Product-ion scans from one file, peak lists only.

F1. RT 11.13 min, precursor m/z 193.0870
[193.0870, 100.0]
[136.0164, 22.0]
[137.0243, 21.2]
